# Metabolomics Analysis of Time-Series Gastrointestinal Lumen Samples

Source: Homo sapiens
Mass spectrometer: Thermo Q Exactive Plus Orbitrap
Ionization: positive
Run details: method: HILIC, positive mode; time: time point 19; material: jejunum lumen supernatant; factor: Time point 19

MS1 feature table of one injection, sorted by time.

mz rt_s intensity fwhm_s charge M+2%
533.3267 369 5.7e5 2 1 -
113.1075 369 4.5e5 2 - -
516.3002 369 2.4e5 2 1 -
318.1821 370 8.4e5 3 1 -
95.0493 370 4.1e5 2 - -
118.0865 370 1.0e6 3 1 -
78.0421 370 1.4e5 10 - -
340.1640 370 1.3e5 3 - -
139.1233 371 5.6e5 1 - -
60.0447 371 8.0e5 5 - -
267.1686 371 5.6e5 3 1 -
77.0386 372 1.8e6 6 - -
163.1333 372 9.9e5 14 - -
102.1280 372 9.3e5 5 - -
113.1076 372 5.3e5 3 - -
259.1482 372 5.0e5 40 - -
106.0865 372 3.3e5 4 - -
214.1427 372 1.9e5 1 - -
289.1507 372 1.8e5 4 - -
116.1436 372 1.5e5 10 - -
265.1779 372 8.9e5 35 1 -
214.0356 372 5.2e5 5 - -
214.1127 372 1.8e5 5 - -
111.0920 372 8.6e5 4 - -
88.1123 372 7.4e5 6 - -
512.2873 372 2.0e5 2 - -
414.3013 373 2.8e5 2 1 -
139.1233 373 6.0e5 3 1 -
265.1556 373 4.4e5 4 1 -
80.9481 373 1.8e5 3 - -
599.4144 374 7.7e5 2 1 -
214.0357 374 5.1e5 2 - -
214.0711 374 2.9e5 9 - -
72.0810 374 2.4e5 25 - -
89.0599 374 1.6e5 21 - -
160.0972 375 1.4e6 3 1 -
382.2015 375 1.8e5 3 - -
337.1436 375 1.6e5 13 - -
90.0916 375 1.5e5 12 - -
504.2734 375 7.9e5 2 1 -
101.0793 375 4.7e5 15 - -
710.4966 375 4.1e5 2 - -
127.8414 375 1.3e5 2 - -
513.3815 375 7.3e5 3 - -
415.2925 375 1.7e5 2 - -
76.0719 376 1.5e5 4 - -
157.1015 376 4.8e5 3 - -
129.0702 376 4.5e5 3 - -
159.1173 376 3.4e5 3 - -
183.1174 376 2.7e5 3 - -
171.1172 376 2.4e5 3 - -
319.2430 376 2.3e5 2 - -
121.0845 376 2.1e5 3 - -
167.0859 376 1.8e5 3 - -
112.3253 376 1.7e5 3 - -
199.1487 376 1.4e5 3 - -
116.5796 377 1.7e6 3 - -
337.2534 377 1.0e6 3 1 -
120.8335 377 7.9e5 3 - -
116.8277 377 7.2e5 3 - -
91.0544 377 7.2e5 3 - -
112.0744 377 6.6e5 3 - -
141.0702 377 5.9e5 3 - -
209.1330 377 5.6e5 3 1 -
120.8363 377 5.4e5 3 - -
107.5718 377 5.2e5 3 - -
142.0781 377 5.0e5 3 - -
116.8304 377 4.7e5 3 - -
143.0859 377 4.5e5 3 - -
112.0768 377 4.3e5 3 - -
119.0858 377 4.2e5 3 - -
155.0859 377 4.0e5 3 - -
131.0858 377 3.9e5 2 - -
169.1015 377 3.6e5 2 - -
145.1016 377 3.4e5 2 - -
304.1775 377 3.0e5 3 - -
107.5741 377 2.9e5 3 - -
117.0701 377 2.8e5 3 - -
179.0859 377 2.5e5 3 - -
467.5058 377 2.3e5 2 - -
95.0858 377 1.3e5 4 - -
128.0623 377 9.8e5 3 - -
536.3273 377 8.6e5 2 - -
133.3291 377 8.1e5 2 - -
105.0702 377 8.0e5 3 - -
115.0545 377 6.6e5 3 - -
214.1494 377 5.9e5 5 - -
133.3323 377 4.7e5 2 - -
165.0703 377 3.1e5 3 - -
133.5800 377 2.4e5 2 - -
227.1436 377 1.4e5 3 - -
133.1015 377 1.3e5 4 - -
561.3584 378 1.1e6 3 1 -
119.0688 378 3.2e5 58 - -
560.3381 378 2.3e5 3 - -
150.0778 379 2.5e5 2 - -
538.2820 379 2.5e5 4 - -
229.1188 379 1.8e5 4 - -
497.3598 379 2.5e5 6 - -
498.3625 379 1.4e5 2 - -
78.0422 379 1.3e5 5 - -
60.0575 380 1.7e5 3 - -
127.8413 380 1.6e5 3 - -
104.1072 380 1.4e5 8 - -
504.2736 380 7.2e5 6 - -
744.4811 380 1.7e5 2 - -
279.1712 380 4.6e5 3 - -
100.0774 380 1.4e5 6 - -
531.3108 380 1.3e5 2 - -
605.4006 381 2.7e5 3 - -
139.6333 381 1.4e5 4 - -
77.0387 381 1.5e6 7 - -
97.0842 381 4.4e5 4 - -
304.1766 381 1.6e5 3 - -
141.0871 382 2.0e6 3 1 -
139.0841 382 7.5e5 3 - -
96.0762 382 3.2e5 3 - -
137.0715 382 2.3e5 3 - -
95.0686 382 1.8e5 2 - -
337.1437 382 1.7e5 9 - -
60.0578 382 1.5e5 8 - -
237.0778 382 1.4e5 3 - -
141.9590 382 1.3e5 17 - -
510.2817 382 3.6e5 7 - -
107.0705 382 1.8e5 3 - -
90.0916 382 1.6e5 6 - -
150.1130 382 1.5e5 8 - -
318.1820 383 1.3e5 3 - -
224.2014 383 1.3e5 32 - -
88.1123 383 7.1e5 9 - -
547.3064 383 6.9e5 3 1 -
214.1498 383 5.9e5 4 - -
214.1059 383 3.8e5 23 - -
382.2014 383 2.8e5 7 - -
116.1437 383 1.7e5 17 - -
414.3014 384 1.4e6 2 1 -
118.0865 384 1.4e6 5 - -
102.1280 384 1.0e6 9 - -
113.1076 384 8.0e5 7 - -
509.3603 384 4.1e5 2 - -
454.2940 384 3.8e5 3 1 -
431.3853 384 3.6e5 31 1 -
477.3700 384 1.9e5 2 - -
530.2800 384 1.6e5 2 - -
449.3386 384 1.5e5 2 - -
446.2915 384 1.4e5 2 - -
247.1676 384 1.3e5 10 - -
481.3286 384 2.5e5 2 - -
61.0400 385 3.6e5 20 - -
214.1093 385 2.2e5 23 - -
137.0462 385 1.3e6 3 1 -
269.0889 385 7.7e5 3 - -
101.0794 385 4.9e5 3 - -
291.0710 385 3.0e5 3 - -
314.1469 385 2.8e5 3 - -
313.1265 385 2.2e5 2 - -
103.9558 385 1.6e5 12 - -
60.0560 385 1.6e5 3 - -
244.1916 385 1.3e5 9 - -
122.0968 386 2.0e6 7 - -
102.0916 386 1.9e5 4 - -
444.3807 386 1.8e5 9 - -
214.1161 386 1.3e5 4 - -
274.2750 386 1.4e5 19 - -
214.0670 387 1.5e5 5 - -
77.0387 387 1.7e6 3 - -
102.1280 387 9.9e5 1 - -
105.0450 387 2.0e5 36 - -
214.1128 387 1.3e5 11 - -
79.0214 388 2.6e5 7 - -
597.2895 388 2.9e5 2 1 -
75.1000 389 3.2e5 13 - -
80.9481 389 2.5e5 5 - -
139.1234 389 9.8e5 12 - -
218.1395 390 2.7e5 3 - -
163.1333 390 9.1e5 27 1 -
102.1280 390 1.1e6 4 - -
92.0371 390 2.3e5 1 - -
113.1076 391 9.8e5 7 - -
100.0774 391 1.5e5 15 - -
78.0422 391 1.3e5 9 - -
214.0368 391 2.9e5 4 - -
214.0677 391 1.4e5 15 - -
60.0448 391 6.7e5 5 - -
191.1032 392 1.3e5 2 - -
77.0387 393 1.9e6 3 - -
102.1280 393 1.0e6 3 - -
212.0927 393 3.4e5 3 - -
526.3154 393 5.1e5 2 1 -
548.2974 393 1.5e5 1 - -
430.3654 393 1.3e5 3 - -
214.1505 393 5.1e5 3 - -
60.0641 394 2.3e5 15 - -
142.0042 394 2.1e5 18 - -
82.9451 394 1.3e5 5 - -
223.9888 394 1.5e5 18 - -
113.1076 395 1.3e6 4 - -
88.1123 395 6.8e5 4 - -
114.0917 395 4.0e5 75 - -
304.1666 395 2.4e5 2 - -
